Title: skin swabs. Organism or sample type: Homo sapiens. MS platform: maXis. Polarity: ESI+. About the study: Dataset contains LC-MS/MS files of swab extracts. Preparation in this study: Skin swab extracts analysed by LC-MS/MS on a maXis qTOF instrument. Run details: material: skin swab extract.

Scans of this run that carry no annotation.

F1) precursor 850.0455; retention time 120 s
Dominant [> 70 %]: [808.008]
Minor [10–30 %]: [676.000 / 809.007 / 850.051]
Trace [≤ 10 %]: [114.014 / 237.968 / 388.210 / 543.679 / 557.117 / 563.966 / 588.904 / 593.027 / 668.262 / 817.405]

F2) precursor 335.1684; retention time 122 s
Dominant [> 70 %]: [335.166]
Minor [10–30 %]: [200.090 / 317.124]
Trace [≤ 10 %]: [140.068 / 216.140 / 221.151 / 258.046 / 271.147 / 272.124 / 279.101 / 292.135 / 315.143 / 316.131 / 319.294]

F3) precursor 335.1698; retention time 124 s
Dominant [> 70 %]: [335.168]
Minor [10–30 %]: [139.050 / 205.101 / 263.092 / 270.124 / 301.126 / 333.111 / 333.167]
Trace [≤ 10 %]: [294.019 / 319.289]

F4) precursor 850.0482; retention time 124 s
Dominant [> 70 %]: [807.999 / 850.040]
Major [30–70 %]: [809.001]
Minor [10–30 %]: [232.939 / 340.948 / 392.953 / 453.817 / 461.042 / 563.972 / 642.970 / 644.205 / 657.040 / 675.984 / 847.132]

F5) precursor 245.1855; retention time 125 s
Dominant [> 70 %]: [86.096]
Major [30–70 %]: [104.055 / 187.099 / 211.131 / 227.110 / 227.185]
Minor [10–30 %]: [104.023 / 185.113 / 201.161 / 234.861]

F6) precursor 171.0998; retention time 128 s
Dominant [> 70 %]: [171.101]
Minor [10–30 %]: [144.107]

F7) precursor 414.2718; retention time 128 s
Dominant [> 70 %]: [414.267]
Minor [10–30 %]: [228.175 / 264.173 / 330.138]
Trace [≤ 10 %]: [132.102 / 134.047 / 220.158 / 228.125 / 240.114 / 281.938 / 310.189 / 338.170 / 353.258 / 362.153]

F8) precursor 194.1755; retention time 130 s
Dominant [> 70 %]: [135.043]
Major [30–70 %]: [138.066 / 152.945 / 194.179]

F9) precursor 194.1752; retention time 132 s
Dominant [> 70 %]: [110.065 / 133.087 / 138.064 / 177.817]

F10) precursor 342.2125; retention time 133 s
Dominant [> 70 %]: [327.201]
Minor [10–30 %]: [103.041 / 133.085 / 147.071]
Trace [≤ 10 %]: [84.081 / 86.092 / 106.044 / 131.063 / 191.101 / 197.129 / 229.122 / 279.153 / 309.200 / 324.165]

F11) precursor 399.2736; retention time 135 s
Dominant [> 70 %]: [354.213]
Major [30–70 %]: [116.073 / 248.149 / 336.201]
Minor [10–30 %]: [120.065 / 141.063 / 160.089 / 204.118 / 253.094 / 292.176 / 308.199 / 312.119 / 326.220 / 355.221]

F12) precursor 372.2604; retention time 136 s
Dominant [> 70 %]: [327.200 / 372.259]
Minor [10–30 %]: [133.088 / 328.202 / 354.212 / 357.209]
Trace [≤ 10 %]: [177.113 / 215.145 / 227.152 / 240.165 / 310.154 / 327.360 / 354.149 / 355.211]

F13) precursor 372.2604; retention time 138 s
Dominant [> 70 %]: [327.202]
Major [30–70 %]: [372.257]
Minor [10–30 %]: [177.110 / 328.206 / 354.211]
Trace [≤ 10 %]: [89.059 / 133.085 / 283.172 / 357.213]

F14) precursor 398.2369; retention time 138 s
Dominant [> 70 %]: [160.101 / 248.149 / 380.230]
Major [30–70 %]: [204.127 / 220.147 / 257.156 / 279.143 / 282.197 / 352.204 / 355.213 / 361.089 / 370.155]
Minor [10–30 %]: [326.219 / 382.213]

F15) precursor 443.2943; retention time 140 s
Dominant [> 70 %]: [398.229]
Major [30–70 %]: [84.050 / 160.095 / 184.099 / 213.121 / 248.150 / 379.200 / 380.214]
Minor [10–30 %]: [176.128 / 195.124 / 228.118 / 228.149 / 401.248 / 430.859]

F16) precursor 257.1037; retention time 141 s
Dominant [> 70 %]: [139.125]
Major [30–70 %]: [201.194 / 239.237]

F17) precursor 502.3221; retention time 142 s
Dominant [> 70 %]: [502.326]
Minor [10–30 %]: [264.182]
Trace [≤ 10 %]: [83.051 / 96.089 / 129.069 / 157.100 / 176.132 / 220.158 / 269.147 / 308.210 / 352.235 / 449.267 / 487.260 / 500.318]

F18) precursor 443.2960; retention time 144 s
Dominant [> 70 %]: [398.239]
Major [30–70 %]: [204.123]
Minor [10–30 %]: [160.097 / 248.147 / 370.239 / 380.225 / 399.247]
Trace [≤ 10 %]: [264.185 / 289.019 / 292.176 / 336.201 / 371.253 / 428.255 / 432.710]

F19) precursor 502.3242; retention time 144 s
Dominant [> 70 %]: [502.318]
Minor [10–30 %]: [117.071 / 130.052 / 131.089 / 135.105 / 177.089 / 215.131 / 240.034 / 256.110 / 367.706 / 420.261 / 468.773 / 483.193 / 500.014]

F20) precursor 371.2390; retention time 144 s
Dominant [> 70 %]: [133.089 / 355.156]
Major [30–70 %]: [91.055 / 251.147 / 265.166 / 309.148 / 327.208 / 355.195 / 369.245]
Minor [10–30 %]: [191.039 / 256.166 / 259.187 / 274.012 / 354.236]

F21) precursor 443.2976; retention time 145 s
Dominant [> 70 %]: [398.233]
Major [30–70 %]: [191.095 / 203.119 / 249.156 / 317.152 / 396.045 / 399.243 / 401.247 / 423.681 / 428.241 / 428.426 / 437.226]
Minor [10–30 %]: [253.003 / 400.187]

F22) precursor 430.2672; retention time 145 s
Dominant [> 70 %]: [430.267]
Major [30–70 %]: [228.121]
Minor [10–30 %]: [130.089 / 174.113 / 207.119 / 218.138 / 350.225 / 385.222 / 394.241 / 396.214 / 397.117 / 412.223 / 413.249]
Trace [≤ 10 %]: [133.089]

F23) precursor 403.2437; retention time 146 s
Dominant [> 70 %]: [385.211]
Major [30–70 %]: [103.038 / 133.087 / 386.209]
Minor [10–30 %]: [201.132 / 221.132 / 384.224]
Trace [≤ 10 %]: [89.058 / 191.090 / 253.137 / 265.161 / 323.166 / 339.204 / 367.190]

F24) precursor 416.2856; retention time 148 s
Dominant [> 70 %]: [416.286]
Major [30–70 %]: [371.230]
Minor [10–30 %]: [398.237]
Trace [≤ 10 %]: [127.095 / 133.086 / 142.936 / 177.112 / 188.138 / 239.141 / 372.224 / 373.219 / 401.240]

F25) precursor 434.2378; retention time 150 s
Dominant [> 70 %]: [434.234]
Major [30–70 %]: [228.123]
Minor [10–30 %]: [169.043 / 191.108 / 193.049 / 200.179 / 203.036 / 229.114 / 247.098 / 251.036 / 282.936 / 377.683 / 417.023]
Trace [≤ 10 %]: [414.166]

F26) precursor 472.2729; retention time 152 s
Dominant [> 70 %]: [394.242 / 456.289]
Major [30–70 %]: [131.092 / 133.087 / 174.117 / 187.144 / 218.135 / 350.218 / 396.127 / 438.271 / 461.399]
Minor [10–30 %]: [130.056 / 176.130 / 326.903]

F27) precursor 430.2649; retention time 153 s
Dominant [> 70 %]: [415.253]
Minor [10–30 %]: [133.087 / 412.257 / 416.260]
Trace [≤ 10 %]: [87.046 / 131.070 / 164.929 / 177.118 / 228.114 / 309.183 / 318.183 / 415.190 / 428.232 / 428.470]

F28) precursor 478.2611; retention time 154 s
Dominant [> 70 %]: [478.263]
Trace [≤ 10 %]: [136.077 / 143.119 / 171.112 / 186.121 / 208.102 / 237.127 / 256.917 / 307.997 / 338.673 / 364.187 / 418.143 / 431.229 / 476.204]

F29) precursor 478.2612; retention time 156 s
Dominant [> 70 %]: [478.263]
Trace [≤ 10 %]: [102.057 / 261.153 / 284.147 / 305.154 / 381.080 / 383.680 / 418.221 / 422.170 / 433.136 / 438.471 / 475.287 / 476.240 / 476.263]

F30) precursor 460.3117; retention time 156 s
Dominant [> 70 %]: [460.310]
Major [30–70 %]: [415.254]
Trace [≤ 10 %]: [133.086 / 177.114 / 221.135 / 371.220 / 416.256 / 417.261 / 442.266 / 443.271]
